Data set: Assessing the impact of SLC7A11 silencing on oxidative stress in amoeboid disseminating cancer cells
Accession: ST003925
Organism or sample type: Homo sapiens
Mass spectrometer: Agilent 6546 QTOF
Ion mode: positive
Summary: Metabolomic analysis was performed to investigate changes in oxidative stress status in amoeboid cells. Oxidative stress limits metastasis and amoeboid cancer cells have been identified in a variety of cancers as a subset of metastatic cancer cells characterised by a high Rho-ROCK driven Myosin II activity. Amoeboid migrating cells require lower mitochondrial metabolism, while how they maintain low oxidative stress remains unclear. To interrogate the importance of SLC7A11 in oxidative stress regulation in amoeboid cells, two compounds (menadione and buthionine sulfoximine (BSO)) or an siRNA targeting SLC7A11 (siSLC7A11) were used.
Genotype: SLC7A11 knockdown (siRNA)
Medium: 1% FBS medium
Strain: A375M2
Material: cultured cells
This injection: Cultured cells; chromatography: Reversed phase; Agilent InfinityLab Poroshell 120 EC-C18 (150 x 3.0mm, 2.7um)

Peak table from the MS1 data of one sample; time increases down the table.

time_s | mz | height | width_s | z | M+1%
534 | 261.143 | 7.0e3 | 9 | - | -
534 | 228.922 | 4.9e3 | 17 | - | -
535 | 319.134 | 1.0e4 | 6 | - | -
535 | 213.122 | 8.4e3 | 6 | - | -
535 | 200.899 | 6.2e3 | 17 | - | -
535 | 316.222 | 6.1e3 | 7 | - | -
535 | 326.867 | 6.0e3 | 29 | - | -
535 | 418.869 | 5.7e3 | 14 | - | -
536 | 302.891 | 7.7e3 | 21 | - | -
537 | 155.117 | 7.9e3 | 6 | - | -
537 | 410.816 | 7.3e3 | 19 | - | -
537 | 230.889 | 5.3e3 | 20 | - | -
537 | 183.111 | 5.1e3 | 4 | - | -
538 | 265.113 | 1.4e4 | 6 | - | -
538 | 128.070 | 1.3e4 | 9 | - | -
538 | 287.096 | 1.1e4 | 6 | - | -
538 | 457.042 | 1.1e4 | 5 | - | -
538 | 376.891 | 1.1e4 | 22 | - | -
538 | 169.132 | 9.5e3 | 5 | - | -
538 | 143.081 | 8.6e3 | 7 | - | -
538 | 215.138 | 7.6e3 | 7 | - | -
538 | 281.079 | 5.5e3 | 5 | - | -
539 | 198.141 | 1.1e4 | 8 | - | -
539 | 239.966 | 9.8e3 | 21 | - | -
539 | 450.808 | 9.6e3 | 21 | - | -
539 | 100.038 | 5.7e3 | 7 | - | -
540 | 566.843 | 1.2e4 | 19 | - | -
540 | 158.095 | 7.6e3 | 6 | - | -
540 | 231.119 | 7.0e3 | 6 | - | -
540 | 100.075 | 6.1e3 | 9 | - | -
540 | 648.750 | 5.6e3 | 23 | - | -
541 | 374.903 | 1.2e4 | 21 | 1 | 27
541 | 588.821 | 9.9e3 | 49 | - | -
541 | 218.909 | 5.9e3 | 23 | - | -
541 | 278.905 | 5.9e3 | 21 | - | -
542 | 126.936 | 8.9e3 | 20 | - | -
542 | 176.979 | 5.3e3 | 23 | - | -
543 | 140.949 | 1.2e4 | 21 | - | -
543 | 441.786 | 1.2e4 | 6 | 2 | 45
543 | 258.881 | 1.0e4 | 20 | - | -
543 | 102.942 | 9.1e3 | 18 | - | -
543 | 200.928 | 8.5e3 | 19 | - | -
543 | 282.892 | 8.3e3 | 19 | - | -
543 | 136.061 | 6.8e3 | 19 | - | -
543 | 233.890 | 5.0e3 | 18 | - | -
543 | 882.561 | 4.8e3 | 9 | - | -
544 | 198.939 | 2.1e4 | 21 | - | -
544 | 298.869 | 1.7e4 | 20 | - | -
544 | 246.933 | 1.3e4 | 20 | - | -
544 | 117.930 | 1.3e4 | 19 | - | -
545 | 212.088 | 1.9e4 | 7 | - | -
545 | 599.387 | 1.2e4 | 8 | 1 | 40
545 | 218.888 | 1.1e4 | 28 | - | -
545 | 227.174 | 1.1e4 | 9 | - | -
545 | 109.942 | 1.0e4 | 19 | - | -
545 | 223.140 | 9.5e3 | 7 | - | -
545 | 136.930 | 8.8e3 | 18 | - | -
545 | 100.111 | 5.3e3 | 10 | - | -
545 | 100.963 | 5.3e3 | 14 | - | -
546 | 180.929 | 2.0e4 | 20 | - | -
546 | 214.926 | 1.7e4 | 8 | - | -
546 | 218.938 | 1.4e4 | 21 | - | -
546 | 578.362 | 9.6e3 | 5 | - | -
546 | 304.885 | 6.5e3 | 45 | - | -
546 | 127.072 | 5.5e3 | 11 | - | -
548 | 124.075 | 5.1e3 | 6 | - | -
550 | 212.039 | 5.2e3 | 7 | - | -
551 | 363.160 | 1.2e4 | 9 | - | -
552 | 128.001 | 1.9e4 | 17 | - | -
552 | 124.042 | 7.2e3 | 18 | - | -
552 | 381.941 | 5.3e3 | 17 | - | -
553 | 512.090 | 1.7e4 | 15 | - | -
553 | 287.083 | 1.1e4 | 14 | 1 | 29
553 | 112.006 | 9.9e3 | 16 | - | -
553 | 344.041 | 6.6e3 | 13 | - | -
553 | 193.093 | 6.5e3 | 6 | - | -
553 | 671.112 | 5.4e3 | 14 | - | -
553 | 719.985 | 5.4e3 | 5 | - | -
554 | 401.938 | 2.4e4 | 16 | - | -
554 | 365.968 | 2.0e4 | 15 | 1 | 13
554 | 282.082 | 8.0e3 | 13 | - | -
554 | 333.070 | 7.6e3 | 15 | - | -
554 | 786.901 | 6.9e3 | 15 | - | -
554 | 550.999 | 6.7e3 | 14 | - | -
554 | 497.114 | 6.5e3 | 14 | - | -
554 | 719.981 | 6.1e3 | 14 | - | -
554 | 107.048 | 5.8e3 | 8 | - | -
554 | 725.997 | 5.4e3 | 7 | - | -
555 | 329.108 | 2.2e4 | 6 | 1 | 21
555 | 351.090 | 1.3e4 | 6 | - | -
555 | 165.054 | 9.1e3 | 7 | - | -
555 | 112.978 | 8.0e3 | 16 | - | -
555 | 488.130 | 7.7e3 | 6 | - | -
555 | 120.080 | 6.9e3 | 8 | - | -
555 | 361.967 | 6.3e3 | 15 | - | -
555 | 102.091 | 6.3e3 | 9 | - | -
555 | 339.084 | 6.0e3 | 17 | - | -
555 | 524.017 | 5.1e3 | 13 | - | -
556 | 100.027 | 1.7e4 | 16 | - | -
556 | 123.045 | 1.1e4 | 9 | - | -
556 | 681.168 | 1.1e4 | 6 | 1 | 35
556 | 312.093 | 8.9e3 | 13 | - | -
556 | 253.540 | 8.4e3 | 13 | - | -
556 | 359.978 | 6.4e3 | 15 | - | -
556 | 846.210 | 6.2e3 | 6 | - | -
556 | 364.980 | 6.1e3 | 16 | - | -
556 | 472.154 | 5.3e3 | 5 | - | -
557 | 265.102 | 2.2e4 | 14 | 1 | 28
557 | 452.148 | 2.2e4 | 13 | - | -
557 | 182.020 | 2.1e4 | 16 | - | -
557 | 363.990 | 2.0e4 | 14 | 1 | 17
557 | 764.915 | 6.8e3 | 14 | - | -
557 | 299.996 | 6.4e3 | 13 | - | -
557 | 174.022 | 5.9e3 | 11 | - | -
557 | 780.885 | 5.0e3 | 16 | - | -
557 | 462.841 | 4.9e3 | 17 | - | -
558 | 144.039 | 1.9e4 | 14 | - | -
558 | 237.100 | 1.2e4 | 15 | - | -
558 | 332.075 | 1.1e4 | 14 | - | -
558 | 571.883 | 1.1e4 | 18 | - | -
558 | 704.014 | 8.9e3 | 15 | 1 | 34
558 | 677.130 | 8.7e3 | 9 | - | -
558 | 758.901 | 7.5e3 | 16 | - | -
558 | 560.959 | 7.0e3 | 17 | - | -
558 | 720.945 | 5.8e3 | 14 | 1 | 53
558 | 698.966 | 5.6e3 | 12 | - | -
558 | 487.043 | 5.5e3 | 12 | - | -
558 | 797.824 | 5.3e3 | 14 | - | -
559 | 490.096 | 2.4e4 | 14 | 1 | 35
559 | 555.917 | 2.3e4 | 16 | - | -
559 | 577.899 | 2.2e4 | 15 | 1 | 12
559 | 331.085 | 2.0e4 | 13 | 1 | 22
559 | 714.941 | 1.9e4 | 13 | - | -
559 | 599.881 | 1.8e4 | 14 | 1 | 13
559 | 418.877 | 1.4e4 | 17 | - | -
559 | 369.041 | 1.1e4 | 11 | - | -
559 | 531.006 | 9.1e3 | 12 | - | -
559 | 167.058 | 8.9e3 | 15 | - | -
559 | 474.118 | 8.6e3 | 13 | 1 | 51
559 | 524.995 | 7.7e3 | 13 | - | -
559 | 183.015 | 7.5e3 | 16 | - | -
559 | 409.181 | 7.5e3 | 7 | - | -
559 | 753.861 | 6.7e3 | 14 | - | -
559 | 791.808 | 6.1e3 | 16 | - | -
559 | 341.041 | 6.0e3 | 11 | - | -
559 | 594.838 | 5.5e3 | 22 | 1 | 51
559 | 609.829 | 5.5e3 | 18 | - | -
559 | 192.032 | 5.3e3 | 14 | - | -
559 | 328.066 | 5.3e3 | 11 | - | -
559 | 813.788 | 5.0e3 | 15 | - | -
559 | 545.996 | 5.0e3 | 14 | - | -
559 | 912.877 | 4.9e3 | 12 | - | -
559 | 605.896 | 4.8e3 | 16 | - | -
559 | 950.826 | 4.8e3 | 16 | - | -
560 | 127.065 | 2.1e4 | 17 | - | -
560 | 682.036 | 2.1e4 | 14 | 1 | 28
560 | 848.185 | 2.1e4 | 7 | 1 | 39
560 | 533.937 | 1.5e4 | 15 | - | -
560 | 736.920 | 1.3e4 | 14 | 1 | 21
560 | 440.859 | 1.2e4 | 17 | - | -
560 | 610.804 | 1.0e4 | 51 | - | -
560 | 572.993 | 9.0e3 | 14 | 1 | 32
560 | 632.787 | 8.8e3 | 17 | - | -
560 | 769.826 | 8.8e3 | 13 | - | -
560 | 732.014 | 7.5e3 | 14 | - | -
560 | 142.015 | 7.4e3 | 16 | - | -
560 | 534.080 | 6.9e3 | 9 | - | -
560 | 775.841 | 6.4e3 | 13 | - | -
560 | 720.955 | 6.4e3 | 7 | - | -
560 | 339.963 | 5.8e3 | 16 | - | -
560 | 120.996 | 5.6e3 | 13 | - | -
560 | 699.119 | 5.5e3 | 8 | - | -
560 | 655.134 | 5.5e3 | 14 | - | -
560 | 1013.216 | 5.3e3 | 6 | - | -
560 | 698.959 | 5.0e3 | 13 | - | -
560 | 299.051 | 4.9e3 | 13 | - | -
561 | 202.923 | 2.2e4 | 19 | - | -
561 | 407.954 | 1.9e4 | 14 | - | -
561 | 138.029 | 1.8e4 | 16 | - | -
561 | 496.112 | 1.8e4 | 14 | - | -
561 | 396.895 | 1.6e4 | 17 | - | -
561 | 456.825 | 1.1e4 | 14 | - | -
561 | 668.046 | 1.1e4 | 11 | - | -
561 | 677.127 | 9.5e3 | 14 | - | -
561 | 661.151 | 8.4e3 | 14 | 1 | 39
561 | 150.075 | 8.1e3 | 14 | - | -
561 | 599.387 | 7.3e3 | 8 | - | -
561 | 101.011 | 6.9e3 | 16 | - | -
561 | 654.768 | 6.7e3 | 12 | - | -
561 | 453.151 | 6.6e3 | 12 | - | -
561 | 507.075 | 6.5e3 | 14 | - | -
561 | 752.887 | 5.8e3 | 15 | - | -
561 | 420.855 | 5.7e3 | 23 | - | -
561 | 738.032 | 5.7e3 | 13 | - | -
561 | 224.113 | 5.6e3 | 14 | - | -
561 | 934.864 | 5.5e3 | 16 | - | -
561 | 648.753 | 5.4e3 | 13 | - | -
561 | 513.093 | 5.4e3 | 14 | - | -
561 | 615.847 | 5.3e3 | 20 | - | -
561 | 742.928 | 5.1e3 | 16 | - | -
561 | 726.000 | 5.0e3 | 16 | - | -
561 | 616.820 | 4.9e3 | 17 | - | -
561 | 336.053 | 4.9e3 | 13 | - | -
561 | 361.945 | 4.8e3 | 16 | - | -
562 | 544.993 | 2.4e4 | 14 | - | -
562 | 566.976 | 1.3e4 | 16 | 1 | 21
562 | 621.864 | 1.1e4 | 15 | - | -
562 | 124.060 | 1.0e4 | 17 | - | -
562 | 593.862 | 6.9e3 | 18 | - | -
562 | 303.060 | 5.7e3 | 14 | - | -
562 | 841.798 | 5.1e3 | 12 | - | -
563 | 143.996 | 1.1e4 | 16 | - | -
563 | 316.210 | 9.2e3 | 7 | - | -
563 | 275.145 | 5.2e3 | 6 | - | -
565 | 396.884 | 6.8e3 | 10 | - | -
566 | 377.143 | 6.0e3 | 7 | - | -
567 | 407.186 | 1.5e4 | 6 | 1 | 20
567 | 218.938 | 1.3e4 | 100 | - | -
567 | 187.095 | 5.5e3 | 7 | - | -
567 | 530.339 | 4.9e3 | 6 | - | -
568 | 315.012 | 5.6e3 | 5 | - | -
569 | 372.120 | 9.2e3 | 7 | - | -
569 | 134.059 | 9.1e3 | 6 | - | -
569 | 351.091 | 5.0e3 | 7 | - | -
570 | 165.054 | 1.6e4 | 6 | - | -
570 | 107.048 | 1.5e4 | 7 | - | -
570 | 249.156 | 1.3e4 | 21 | - | -
570 | 521.036 | 7.4e3 | 6 | - | -
570 | 119.049 | 5.2e3 | 5 | - | -
570 | 120.043 | 5.1e3 | 4 | - | -
570 | 330.124 | 5.0e3 | 6 | - | -
571 | 696.534 | 2.4e4 | 6 | 1 | 42
571 | 359.761 | 1.3e4 | 5 | 2 | 52
572 | 113.022 | 2.3e4 | 28 | - | -
572 | 370.158 | 1.4e4 | 7 | 1 | 21
572 | 432.277 | 1.2e4 | 5 | 1 | 22
572 | 756.134 | 6.8e3 | 15 | - | -
572 | 1115.368 | 6.6e3 | 6 | - | -
572 | 113.005 | 5.4e3 | 13 | - | -
572 | 169.132 | 5.2e3 | 6 | - | -
573 | 773.095 | 1.5e4 | 13 | - | -
573 | 209.091 | 1.4e4 | 12 | 1 | 21
573 | 195.111 | 1.4e4 | 8 | - | -
573 | 198.140 | 1.2e4 | 5 | - | -
573 | 287.096 | 8.1e3 | 4 | - | -
573 | 143.080 | 7.9e3 | 7 | - | -
573 | 155.117 | 6.3e3 | 6 | - | -
573 | 457.042 | 5.3e3 | 5 | - | -
573 | 247.105 | 5.2e3 | 7 | - | -
573 | 1161.962 | 5.1e3 | 15 | - | -
573 | 298.137 | 4.9e3 | 6 | - | -
573 | 415.250 | 4.9e3 | 6 | - | -
574 | 455.157 | 1.8e4 | 11 | - | -
574 | 320.120 | 9.1e3 | 6 | - | -
574 | 227.100 | 6.5e3 | 7 | - | -
574 | 954.069 | 6.4e3 | 14 | - | -
574 | 992.014 | 5.9e3 | 15 | 1 | 51
574 | 317.542 | 5.9e3 | 15 | - | -
575 | 948.055 | 1.7e4 | 13 | 1 | 32
575 | 255.096 | 1.4e4 | 13 | - | -
575 | 133.031 | 1.3e4 | 6 | - | -
575 | 756.119 | 1.2e4 | 14 | 1 | 43
575 | 618.113 | 7.9e3 | 14 | 1 | 35
575 | 985.998 | 6.9e3 | 16 | 1 | 41
575 | 567.360 | 5.5e3 | 4 | - | -
575 | 748.360 | 5.3e3 | 8 | 1 | 53
575 | 1153.300 | 5.3e3 | 9 | 1 | 81
576 | 794.072 | 1.6e4 | 15 | 1 | 36
576 | 405.523 | 1.4e4 | 13 | 2 | 26
576 | 297.086 | 1.3e4 | 7 | - | -
576 | 212.036 | 1.1e4 | 11 | - | -
576 | 624.128 | 9.2e3 | 13 | 1 | 30
576 | 1137.338 | 8.9e3 | 8 | 1 | 65
576 | 810.039 | 8.5e3 | 12 | - | -
576 | 416.109 | 8.0e3 | 12 | 1 | 35
576 | 358.105 | 6.7e3 | 15 | - | -
576 | 275.564 | 6.3e3 | 9 | 2 | 38
576 | 774.099 | 6.0e3 | 10 | 1 | 37
576 | 1145.996 | 5.6e3 | 13 | 1 | 36
576 | 272.184 | 5.6e3 | 4 | - | -
576 | 421.164 | 5.0e3 | 9 | - | -
577 | 267.078 | 2.2e4 | 12 | 2 | 19
577 | 287.068 | 2.0e4 | 12 | - | -
577 | 340.257 | 1.6e4 | 7 | 1 | 29
577 | 778.106 | 1.6e4 | 14 | 1 | 33
577 | 970.035 | 1.0e4 | 16 | - | -
577 | 128.070 | 8.9e3 | 12 | - | -
577 | 290.580 | 8.8e3 | 13 | - | -
577 | 1115.358 | 8.4e3 | 9 | 1 | 63
577 | 758.105 | 7.1e3 | 13 | 1 | 37
577 | 816.052 | 6.5e3 | 17 | 1 | 39
577 | 121.050 | 5.4e3 | 47 | - | -
577 | 456.159 | 5.0e3 | 11 | - | -
577 | 386.549 | 5.0e3 | 14 | - | -
577 | 1153.313 | 4.8e3 | 8 | - | -
578 | 800.089 | 8.8e3 | 15 | 1 | 30
578 | 261.089 | 8.6e3 | 7 | - | -
578 | 932.087 | 7.7e3 | 15 | 1 | 40
578 | 386.551 | 7.1e3 | 9 | - | -
578 | 986.004 | 6.7e3 | 6 | - | -
578 | 317.236 | 6.2e3 | 5 | - | -
578 | 774.089 | 5.9e3 | 13 | 1 | 38
578 | 474.195 | 5.5e3 | 5 | - | -
578 | 1116.359 | 5.2e3 | 9 | 1 | 56
579 | 277.078 | 1.1e4 | 7 | - | -
579 | 302.890 | 8.3e3 | 84 | - | -
579 | 949.064 | 5.6e3 | 7 | - | -
579 | 598.142 | 5.0e3 | 15 | - | -
579 | 201.101 | 4.9e3 | 21 | - | -
580 | 147.091 | 1.6e4 | 7 | - | -
580 | 204.038 | 5.8e3 | 16 | - | -
581 | 451.212 | 1.6e4 | 6 | 1 | 25
581 | 127.072 | 5.8e3 | 38 | - | -
581 | 266.137 | 5.6e3 | 6 | - | -
581 | 200.899 | 4.9e3 | 57 | - | -
582 | 283.071 | 6.9e3 | 7 | - | -
583 | 171.112 | 6.1e3 | 7 | - | -
584 | 476.304 | 1.3e4 | 6 | 1 | 35
584 | 429.141 | 8.9e3 | 10 | 1 | 31
584 | 118.927 | 7.7e3 | 89 | - | -
584 | 251.101 | 7.5e3 | 13 | - | -
584 | 118.122 | 6.6e3 | 4 | - | -
584 | 414.838 | 6.1e3 | 52 | - | -
584 | 497.232 | 5.6e3 | 5 | - | -
584 | 103.955 | 5.2e3 | 44 | - | -
585 | 180.929 | 2.2e4 | 137 | - | -
585 | 326.115 | 4.8e3 | 9 | - | -
586 | 196.916 | 1.2e4 | 86 | - | -
586 | 136.930 | 8.6e3 | 89 | - | -
586 | 213.072 | 5.2e3 | 11 | - | -
587 | 246.933 | 1.2e4 | 89 | - | -
587 | 176.979 | 6.4e3 | 61 | - | -
587 | 156.079 | 4.9e3 | 7 | - | -
588 | 282.891 | 8.1e3 | 81 | - | -
588 | 158.968 | 7.4e3 | 36 | - | -
588 | 565.279 | 6.6e3 | 5 | - | -
588 | 230.889 | 4.8e3 | 52 | - | -
589 | 619.412 | 8.0e3 | 6 | 1 | 48
589 | 626.769 | 6.8e3 | 74 | - | -
589 | 169.075 | 5.2e3 | 6 | - | -
589 | 212.088 | 5.0e3 | 5 | - | -
590 | 198.939 | 2.0e4 | 101 | - | -
590 | 126.935 | 1.1e4 | 67 | - | -
590 | 278.905 | 5.8e3 | 44 | - | -
590 | 100.963 | 5.0e3 | 58 | - | -
590 | 780.753 | 4.9e3 | 49 | - | -
591 | 214.927 | 1.7e4 | 13 | - | -
591 | 304.885 | 8.4e3 | 59 | - | -
592 | 171.098 | 2.3e4 | 10 | - | -
592 | 298.868 | 1.5e4 | 140 | - | -
592 | 495.238 | 1.5e4 | 6 | - | -
592 | 376.891 | 8.9e3 | 93 | - | -
592 | 200.937 | 4.9e3 | 46 | - | -
593 | 300.215 | 1.1e4 | 5 | - | -
593 | 144.174 | 8.8e3 | 5 | - | -
593 | 169.096 | 5.5e3 | 9 | - | -
593 | 343.128 | 5.1e3 | 6 | - | -
593 | 320.850 | 4.8e3 | 27 | - | -
594 | 269.111 | 8.6e3 | 11 | - | -
594 | 200.928 | 6.7e3 | 88 | - | -
594 | 632.785 | 6.2e3 | 72 | - | -
594 | 786.768 | 5.8e3 | 41 | - | -
595 | 520.330 | 1.1e4 | 5 | - | -
595 | 109.942 | 8.4e3 | 90 | - | -
595 | 498.800 | 7.2e3 | 6 | 2 | 66
595 | 541.256 | 5.9e3 | 4 | - | -
596 | 334.221 | 1.2e4 | 6 | - | -
596 | 416.225 | 8.1e3 | 5 | - | -
598 | 288.179 | 1.4e4 | 5 | - | -
598 | 604.789 | 8.0e3 | 90 | - | -
599 | 609.305 | 5.4e3 | 6 | - | -
599 | 572.857 | 5.3e3 | 27 | - | -
599 | 236.909 | 4.8e3 | 14 | - | -
600 | 370.159 | 8.2e3 | 6 | - | -
600 | 320.156 | 5.9e3 | 6 | - | -
601 | 233.890 | 5.7e3 | 45 | - | -
602 | 239.966 | 1.1e4 | 91 | - | -
602 | 202.085 | 6.9e3 | 5 | - | -
602 | 1123.076 | 6.3e3 | 6 | - | -
602 | 133.031 | 5.7e3 | 6 | - | -
602 | 489.017 | 5.2e3 | 4 | - | -
603 | 295.125 | 1.8e4 | 6 | - | -
603 | 539.264 | 1.4e4 | 6 | 1 | 23
603 | 186.057 | 6.9e3 | 6 | - | -
603 | 180.079 | 6.5e3 | 4 | - | -
603 | 1263.205 | 6.3e3 | 7 | - | -
603 | 732.493 | 5.6e3 | 5 | - | -
604 | 564.354 | 1.3e4 | 5 | - | -
604 | 585.284 | 5.5e3 | 5 | - | -
604 | 1122.956 | 5.4e3 | 5 | - | -
606 | 453.341 | 1.0e4 | 6 | - | -
606 | 267.118 | 6.9e3 | 7 | - | -
606 | 183.148 | 6.8e3 | 5 | - | -
607 | 290.194 | 2.1e4 | 5 | - | -
607 | 115.086 | 1.8e4 | 6 | - | -
607 | 101.070 | 1.7e4 | 6 | - | -
607 | 229.153 | 1.4e4 | 6 | - | -
607 | 471.058 | 1.3e4 | 6 | - | -
607 | 301.111 | 1.3e4 | 5 | - | -
607 | 144.065 | 9.2e3 | 6 | - | -
